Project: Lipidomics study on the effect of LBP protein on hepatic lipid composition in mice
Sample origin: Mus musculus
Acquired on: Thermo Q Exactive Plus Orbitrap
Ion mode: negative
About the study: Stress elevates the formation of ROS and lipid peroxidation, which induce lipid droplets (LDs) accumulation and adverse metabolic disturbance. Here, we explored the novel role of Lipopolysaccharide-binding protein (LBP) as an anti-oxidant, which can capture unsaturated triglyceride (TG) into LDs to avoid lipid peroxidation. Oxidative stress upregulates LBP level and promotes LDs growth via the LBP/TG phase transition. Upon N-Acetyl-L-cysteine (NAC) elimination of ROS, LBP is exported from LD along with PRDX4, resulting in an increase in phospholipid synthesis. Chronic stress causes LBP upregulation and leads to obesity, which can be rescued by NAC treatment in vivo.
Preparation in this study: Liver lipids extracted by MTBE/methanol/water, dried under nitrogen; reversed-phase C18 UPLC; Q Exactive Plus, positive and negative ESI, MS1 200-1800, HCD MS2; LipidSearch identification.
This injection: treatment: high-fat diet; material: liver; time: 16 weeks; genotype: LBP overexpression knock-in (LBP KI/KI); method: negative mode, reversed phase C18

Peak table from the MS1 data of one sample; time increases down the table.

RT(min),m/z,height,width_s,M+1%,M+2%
20.33,387.1119,3.4e5,26,-,-
20.35,299.9169,5.0e5,94,14,-
20.38,588.6876,4.1e5,12,-,-
20.40,367.9039,1.1e6,31,-,-
20.42,435.8911,7.9e5,29,-,-
20.42,306.9170,6.3e5,25,-,-
20.42,439.8855,4.9e5,27,16,-
20.45,503.8783,6.6e5,29,21,8
20.45,507.8725,3.8e5,21,-,-
20.45,238.9298,3.7e5,23,-,-
20.45,402.8822,3.4e5,19,-,-
20.47,374.9040,5.0e5,26,10,-
20.49,442.8911,7.2e5,23,-,-
20.51,510.8780,6.9e5,23,12,32
20.51,578.8657,6.5e5,23,-,-
20.51,782.8268,3.2e5,22,-,-
20.56,571.8655,4.3e5,29,19,-
20.56,707.8398,3.2e5,25,-,-
20.58,646.8528,5.0e5,22,-,-
20.58,639.8530,3.6e5,25,-,-
20.60,384.9327,4.1e6,26,7,3
20.60,996.8180,3.7e5,12,-,-
20.63,452.9197,5.3e6,23,9,3
20.63,520.9066,4.9e6,22,9,4
20.63,316.9455,4.8e6,26,6,2
20.63,588.8942,4.5e6,19,10,4
20.63,248.9586,3.4e6,29,5,-
20.63,656.8814,2.7e6,19,12,6
20.63,724.8684,2.2e6,16,13,5
20.63,792.8557,1.5e6,15,16,7
20.63,604.8683,9.3e5,23,-,-
20.63,860.8427,8.8e5,15,16,-
20.63,650.8643,6.2e5,26,17,-
20.63,928.8306,5.0e5,15,21,-
20.63,714.8398,4.2e5,22,-,-
20.63,400.9064,3.5e5,30,-,-
20.63,876.8169,3.5e5,18,24,-
20.65,536.8806,8.2e5,26,-,-
20.65,672.8553,7.1e5,23,12,10
20.65,468.8935,6.3e5,29,-,-
20.65,740.8424,6.2e5,19,20,10
20.65,718.8512,5.3e5,23,24,11
20.65,808.8301,4.6e5,20,24,14
20.67,734.8242,4.6e5,22,19,-
20.67,786.8385,4.2e5,23,27,-
20.67,802.8116,3.6e5,20,-,-
20.67,854.8254,3.3e5,19,29,-
20.70,666.8370,5.5e5,23,15,15
20.70,322.9019,3.4e5,22,-,-
20.72,394.8880,1.7e6,33,-,-
20.72,462.8754,6.8e5,32,-,-
20.72,598.8501,6.2e5,26,-,-
20.72,530.8624,6.1e5,31,11,11
20.81,514.8897,9.2e5,27,10,-
20.81,582.8773,8.0e5,27,-,-
20.81,226.9641,3.6e5,51,-,-
20.83,362.9384,6.7e5,33,18,15
20.83,326.9011,5.3e5,48,-,-
20.83,294.9513,4.2e5,45,16,-
20.86,254.9150,3.3e5,51,-,-
20.92,316.7368,2.2e6,25,-,-
20.92,265.1461,1.5e6,6,13,-
20.92,206.9709,1.1e6,6,-,-
20.92,249.9763,1.1e6,6,-,-
20.92,235.9243,9.8e5,6,-,-
20.92,318.7350,9.6e5,30,-,-
20.92,239.9476,4.8e5,6,-,-
21.04,265.1462,8.1e5,6,-,-
21.04,802.5565,3.3e5,6,-,-
